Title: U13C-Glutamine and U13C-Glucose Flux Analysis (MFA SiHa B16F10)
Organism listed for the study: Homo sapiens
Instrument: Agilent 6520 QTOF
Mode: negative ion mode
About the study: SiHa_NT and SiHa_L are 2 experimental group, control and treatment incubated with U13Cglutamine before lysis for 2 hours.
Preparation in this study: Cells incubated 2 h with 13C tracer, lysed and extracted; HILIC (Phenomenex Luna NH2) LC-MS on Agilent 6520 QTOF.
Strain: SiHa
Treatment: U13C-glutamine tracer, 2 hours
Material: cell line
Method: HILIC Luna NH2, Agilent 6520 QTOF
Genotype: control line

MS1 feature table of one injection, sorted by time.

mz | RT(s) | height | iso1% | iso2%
371.870 | 1677 | 1.9e3 | - | -
247.047 | 1678 | 1.6e3 | - | -
489.289 | 1678 | 1.1e3 | - | -
372.867 | 1679 | 1.8e3 | - | -
233.043 | 1680 | 1.6e3 | - | -
272.884 | 1680 | 1.3e3 | - | -
433.139 | 1680 | 1.2e3 | - | -
416.269 | 1681 | 2.0e3 | - | -
415.874 | 1681 | 1.6e3 | - | -
458.831 | 1681 | 1.2e3 | - | -
345.011 | 1681 | 1.1e3 | - | -
442.869 | 1681 | 1.1e3 | - | -
287.913 | 1681 | 1.0e3 | - | -
208.071 | 1683 | 2.1e3 | - | -
447.267 | 1683 | 1.6e3 | - | -
307.079 | 1683 | 1.2e3 | - | -
455.835 | 1683 | 1.2e3 | - | -
279.164 | 1683 | 1.2e3 | - | -
459.301 | 1684 | 1.1e3 | - | -
270.933 | 1684 | 1.0e3 | - | -
440.873 | 1685 | 2.0e3 | - | -
209.067 | 1685 | 1.2e3 | - | -
176.931 | 1685 | 1.2e3 | - | -
134.973 | 1685 | 1.0e3 | - | -
254.908 | 1686 | 1.3e3 | - | -
539.144 | 1686 | 1.2e3 | - | -
413.876 | 1686 | 1.1e3 | - | -
291.100 | 1686 | 1.1e3 | - | -
275.882 | 1687 | 1.0e3 | - | -
318.888 | 1688 | 1.8e3 | - | -
515.151 | 1689 | 1.9e3 | - | -
264.007 | 1689 | 1.8e3 | - | -
552.817 | 1689 | 1.7e3 | - | -
205.160 | 1689 | 1.4e3 | - | -
364.889 | 1690 | 1.8e3 | - | -
263.101 | 1690 | 1.1e3 | - | -
339.900 | 1690 | 1.0e3 | - | -
217.100 | 1691 | 1.1e3 | - | -
264.009 | 1693 | 1.9e3 | - | -
500.839 | 1693 | 1.1e3 | - | -
272.100 | 1693 | 1.1e3 | - | -
194.925 | 1694 | 2.9e3 | - | -
120.036 | 1694 | 1.1e3 | - | -
702.508 | 1694 | 1.1e3 | - | -
430.970 | 1694 | 1.0e3 | - | -
473.845 | 1695 | 3.2e3 | - | -
267.147 | 1695 | 2.1e3 | - | -
458.830 | 1695 | 1.4e3 | - | -
366.886 | 1696 | 1.0e3 | - | -
285.047 | 1697 | 1.7e3 | - | -
578.816 | 1697 | 1.5e3 | - | -
150.939 | 1697 | 1.1e3 | - | -
369.238 | 1697 | 9.9e2 | - | -
518.849 | 1698 | 1.9e3 | - | -
723.494 | 1698 | 1.1e3 | - | -
536.807 | 1700 | 1.9e3 | - | -
247.045 | 1700 | 1.9e3 | - | -
257.924 | 1700 | 1.8e3 | - | -
494.957 | 1701 | 1.2e3 | - | -
312.986 | 1702 | 2.0e3 | - | -
465.142 | 1702 | 2.0e3 | - | -
475.298 | 1702 | 1.2e3 | - | -
361.191 | 1702 | 1.2e3 | - | -
461.288 | 1702 | 1.1e3 | - | -
270.933 | 1705 | 1.1e3 | - | -
436.970 | 1706 | 2.6e3 | - | -
594.776 | 1706 | 1.2e3 | - | -
369.245 | 1706 | 1.1e3 | - | -
333.268 | 1707 | 2.6e3 | - | -
535.808 | 1707 | 2.2e3 | - | -
514.947 | 1707 | 1.2e3 | - | -
177.039 | 1708 | 1.9e3 | - | -
699.494 | 1708 | 1.6e3 | - | -
533.812 | 1708 | 1.4e3 | - | -
209.069 | 1708 | 1.2e3 | - | -
404.228 | 1708 | 1.1e3 | - | -
393.153 | 1708 | 1.0e3 | - | -
455.834 | 1709 | 1.3e3 | - | -
334.145 | 1709 | 1.2e3 | - | -
196.995 | 1710 | 1.1e3 | - | -
194.926 | 1711 | 3.0e3 | - | -
368.248 | 1712 | 1.0e3 | - | -
260.919 | 1712 | 1.0e3 | - | -
413.825 | 1713 | 1.5e3 | - | -
134.973 | 1713 | 1.1e3 | - | -
288.909 | 1714 | 3.1e3 | - | -
553.194 | 1714 | 1.9e3 | 57 | 35
434.972 | 1714 | 1.5e3 | - | -
439.877 | 1714 | 1.1e3 | - | -
367.244 | 1715 | 3.4e3 | - | -
312.904 | 1715 | 1.6e3 | - | -
313.252 | 1715 | 1.0e3 | - | -
457.831 | 1716 | 1.8e3 | - | -
416.873 | 1716 | 1.1e3 | - | -
195.034 | 1717 | 2.0e3 | - | -
330.990 | 1717 | 1.3e3 | - | -
265.002 | 1718 | 1.3e3 | - | -
517.090 | 1718 | 1.1e3 | - | -
155.060 | 1718 | 1.1e3 | - | -
455.839 | 1718 | 1.1e3 | - | -
